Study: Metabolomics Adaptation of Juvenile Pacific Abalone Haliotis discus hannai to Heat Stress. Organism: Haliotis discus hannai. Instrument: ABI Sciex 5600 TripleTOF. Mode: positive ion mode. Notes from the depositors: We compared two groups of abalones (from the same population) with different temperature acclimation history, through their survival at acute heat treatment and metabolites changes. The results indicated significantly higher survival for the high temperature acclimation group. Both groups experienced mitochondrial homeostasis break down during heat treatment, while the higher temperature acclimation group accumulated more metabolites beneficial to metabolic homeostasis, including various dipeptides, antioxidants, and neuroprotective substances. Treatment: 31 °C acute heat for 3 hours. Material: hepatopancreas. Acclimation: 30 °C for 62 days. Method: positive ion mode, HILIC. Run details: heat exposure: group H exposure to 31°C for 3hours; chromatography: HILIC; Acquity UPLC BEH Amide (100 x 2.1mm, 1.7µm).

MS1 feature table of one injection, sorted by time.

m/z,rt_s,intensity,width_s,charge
100.075,234,1.3e4,26,-
294.169,234,9.4e3,3,-
245.205,234,3.5e3,3,-
172.132,234,3.5e3,5,-
290.096,235,4.7e3,8,-
198.148,235,2.1e4,35,-
261.144,235,9.3e3,4,1
347.729,235,8.5e3,4,2
672.469,235,7.3e3,5,1
327.734,235,4.1e3,4,-
243.169,235,3.9e3,27,-
721.288,235,3.8e3,7,1
569.369,235,3.7e3,6,1
489.403,235,3.7e3,8,1
285.227,235,3.5e3,20,-
343.222,235,3.5e3,25,-
385.722,235,3.0e3,4,2
488.270,235,2.9e3,3,-
104.105,235,2.6e3,5,-
258.180,236,1.4e4,38,-
231.169,236,9.2e3,27,-
381.181,236,5.1e3,5,1
242.112,236,3.9e3,3,-
256.963,236,3.5e3,22,-
374.251,236,2.9e3,6,1
578.263,236,2.5e3,4,1
274.211,237,1.9e4,5,1
259.200,237,1.8e4,3,-
372.237,237,1.4e4,3,1
599.193,237,7.0e3,3,1
282.655,237,3.2e3,3,-
403.254,238,1.7e4,3,1
418.167,238,7.3e3,4,-
312.263,238,6.3e3,9,1
131.047,238,6.2e3,4,-
363.124,238,5.8e3,4,-
369.111,238,5.4e3,3,-
442.117,238,5.0e3,4,1
91.053,238,4.9e3,7,-
176.127,238,4.8e3,3,-
248.076,238,4.0e3,4,-
79.053,238,3.9e3,5,-
349.141,238,3.3e3,3,-
286.035,238,3.0e3,5,-
93.069,238,2.9e3,8,-
315.715,238,1.3e4,4,2
146.059,238,9.3e3,3,-
265.662,238,5.2e3,4,-
630.421,238,5.1e3,3,-
306.709,238,3.0e3,3,-
587.379,238,2.7e3,4,-
318.227,239,1.3e4,6,1
323.730,239,1.0e4,5,2
486.239,239,3.0e3,4,-
288.201,240,1.5e4,4,-
250.092,240,1.2e4,23,-
249.156,240,4.7e3,26,-
170.153,240,4.5e3,22,1
464.258,240,4.2e3,4,-
218.093,241,2.5e4,3,-
173.080,241,1.3e4,5,-
302.180,241,9.2e3,3,-
276.106,241,5.3e3,3,-
162.111,241,4.6e3,3,-
259.664,241,3.0e3,3,-
156.038,241,2.8e3,10,-
199.151,241,2.8e3,11,-
298.082,241,2.5e3,24,-
709.384,241,1.9e4,3,1
128.069,241,1.6e4,27,-
220.089,241,8.3e3,3,-
322.724,241,7.7e3,3,2
256.116,241,6.1e3,3,-
399.212,241,6.1e3,3,-
280.162,241,5.8e3,22,1
216.177,241,5.6e3,26,-
273.180,241,5.2e3,13,-
731.364,241,4.8e3,3,1
321.165,241,2.6e3,3,-
287.195,241,2.5e3,19,-
238.092,242,7.3e3,4,-
237.156,242,5.0e3,27,-
146.116,242,4.8e3,3,-
203.111,242,4.1e3,18,-
286.186,242,3.3e3,3,-
316.210,243,1.1e4,3,-
261.190,243,1.0e4,3,-
167.078,243,1.0e4,9,-
188.127,243,2.5e4,4,-
267.153,243,8.2e3,4,-
448.189,243,4.3e3,6,1
182.077,243,2.6e3,4,-
473.153,244,8.5e3,3,-
348.051,244,5.0e3,4,1
713.305,244,3.4e3,3,-
489.126,244,2.8e3,3,-
472.155,244,2.6e3,3,-
145.096,245,2.1e4,36,-
144.064,245,1.9e4,4,-
230.069,245,1.4e4,4,-
